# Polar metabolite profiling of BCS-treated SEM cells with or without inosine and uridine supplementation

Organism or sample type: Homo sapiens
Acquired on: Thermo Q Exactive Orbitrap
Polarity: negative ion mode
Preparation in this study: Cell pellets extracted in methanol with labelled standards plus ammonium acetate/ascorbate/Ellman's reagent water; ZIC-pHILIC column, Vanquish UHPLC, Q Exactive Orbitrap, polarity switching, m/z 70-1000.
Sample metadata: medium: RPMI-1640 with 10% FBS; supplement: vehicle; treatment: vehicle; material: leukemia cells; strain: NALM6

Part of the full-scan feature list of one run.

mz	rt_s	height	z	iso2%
206.047	836	2.4e4	-	-
333.019	836	2.4e4	-	-
230.987	836	2.4e4	-	-
98.743	836	2.1e4	-	-
196.977	837	5.6e5	-	-
356.976	837	5.6e4	-	-
187.062	837	4.2e4	-	-
236.005	837	3.3e4	-	-
169.027	837	3.2e4	-	-
164.029	837	2.5e4	-	-
174.103	838	3.7e4	-	-
245.087	838	3.3e4	-	-
330.980	838	2.5e4	-	-
254.016	839	1.2e5	-	-
369.198	839	5.0e4	-	-
219.042	839	3.4e4	-	-
259.977	839	3.3e4	-	-
111.030	839	2.9e4	-	-
90.028	839	2.6e4	-	-
195.087	841	2.1e5	-	-
205.095	841	8.0e4	-	-
119.036	841	4.4e4	-	-
197.980	841	3.7e4	-	-
180.031	841	3.0e4	-	-
194.047	841	2.8e4	-	-
198.972	841	2.6e4	-	-
213.085	841	2.1e4	-	-
183.114	842	9.4e5	-	-
178.061	842	8.6e4	-	-
208.987	842	7.1e4	-	-
156.079	842	6.8e4	-	-
379.206	842	3.7e4	-	-
187.072	842	3.3e4	-	-
443.935	842	2.8e4	-	-
365.995	842	2.3e4	-	-
287.041	842	2.2e4	-	-
210.034	842	2.1e4	-	-
80.965	843	8.2e5	-	-
226.997	843	4.0e5	-	-
138.095	843	1.6e5	-	-
